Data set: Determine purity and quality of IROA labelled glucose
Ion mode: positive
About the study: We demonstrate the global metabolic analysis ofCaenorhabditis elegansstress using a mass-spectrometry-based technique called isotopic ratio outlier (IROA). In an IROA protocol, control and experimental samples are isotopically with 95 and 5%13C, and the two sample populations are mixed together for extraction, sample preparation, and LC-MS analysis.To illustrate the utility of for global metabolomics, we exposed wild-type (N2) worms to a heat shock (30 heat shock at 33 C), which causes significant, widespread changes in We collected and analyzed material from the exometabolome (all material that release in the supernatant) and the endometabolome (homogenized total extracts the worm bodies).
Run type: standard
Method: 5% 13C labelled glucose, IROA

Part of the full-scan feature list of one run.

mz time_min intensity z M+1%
208.133 4.78 1.9e5 - -
100.040 4.78 1.8e5 - -
142.962 4.78 1.6e5 - -
231.975 4.78 1.5e5 - -
99.014 4.79 4.4e5 - -
146.063 4.79 2.7e5 - -
111.522 4.79 2.0e5 - -
145.086 4.79 1.4e5 - -
110.522 4.80 4.4e5 - -
151.050 4.80 1.5e5 - -
236.222 4.80 1.3e5 - -
96.081 4.80 1.3e5 - -
100.040 4.81 2.0e5 - -
142.962 4.81 1.8e5 - -
249.185 4.81 1.7e5 - -
159.962 4.81 1.4e5 - -
196.045 4.81 1.3e5 - -
169.159 4.81 1.4e5 - -
179.040 4.81 1.4e5 - -
206.064 4.81 1.4e5 - -
197.993 4.81 1.3e5 - -
112.076 4.81 1.3e5 - -
112.121 4.81 1.3e5 - -
112.967 4.82 3.0e5 - -
105.034 4.82 1.4e5 - -
519.139 4.82 1.4e5 - -
169.998 4.82 1.8e5 - -
94.546 4.83 1.7e5 - -
110.522 4.84 5.6e5 - -
124.531 4.84 1.7e5 - -
169.086 4.84 1.3e5 - -
100.073 4.86 2.2e5 - -
253.143 4.86 1.4e5 - -
111.521 4.86 2.2e5 - -
184.100 4.86 1.5e5 - -
146.063 4.87 2.9e5 - -
100.040 4.87 1.8e5 - -
129.979 4.88 1.7e5 - -
151.039 4.88 1.6e5 - -
209.154 4.88 1.3e5 - -
128.144 4.88 2.6e5 - -
133.064 4.88 2.5e5 - -
197.993 4.88 1.4e5 - -
146.072 4.89 1.4e5 - -
152.016 4.91 1.3e5 - -
88.024 4.91 4.9e5 - -
143.549 4.91 1.8e5 - -
113.024 4.91 1.4e5 - -
136.073 4.92 1.3e5 - -
110.522 4.93 5.8e5 - -
100.040 4.93 2.4e5 - -
126.990 4.93 1.6e5 - -
83.038 4.94 1.7e5 - -
94.546 4.94 1.3e5 - -
100.087 4.95 1.8e5 - -
100.066 4.95 1.5e5 - -
137.090 4.95 1.5e5 - -
151.051 4.95 1.5e5 - -
198.079 4.95 1.4e5 - -
185.983 4.95 1.4e5 - -
151.089 4.95 1.3e5 - -
88.024 4.95 4.7e5 - -
110.522 4.96 4.8e5 - -
287.015 4.96 1.6e5 - -
142.962 4.96 1.4e5 - -
212.111 4.98 1.4e5 - -
184.100 4.98 1.3e5 - -
100.040 4.98 1.9e5 - -
159.964 4.98 1.5e5 - -
146.980 4.98 1.4e5 - -
145.069 4.99 1.7e5 - -
168.016 4.99 1.3e5 - -
110.522 4.99 5.7e5 - -
177.055 5.00 1.3e5 - -
152.016 5.00 1.3e5 - -
99.014 5.01 4.0e5 - -
177.127 5.01 1.3e5 - -
110.522 5.02 6.1e5 - -
100.039 5.02 1.9e5 - -
151.064 5.02 2.2e5 - -
249.185 5.02 1.3e5 - -
236.113 5.02 1.3e5 - -
218.139 5.04 1.3e5 - -
185.114 5.04 1.3e5 - -
196.045 5.04 1.4e5 - -
202.988 5.04 1.4e5 - -
117.139 5.04 1.3e5 - -
221.074 5.05 1.3e5 - -
161.970 5.05 1.3e5 - -
171.085 5.05 1.3e5 - -
114.965 5.06 1.6e5 - -
217.159 5.06 1.5e5 - -
96.081 5.06 1.3e5 - -
136.073 5.06 1.3e5 - -
144.542 5.06 2.4e5 - -
110.522 5.07 6.0e5 - -
100.040 5.08 1.8e5 - -
87.005 5.08 1.8e5 - -
209.154 5.08 1.6e5 - -
142.123 5.08 1.5e5 - -
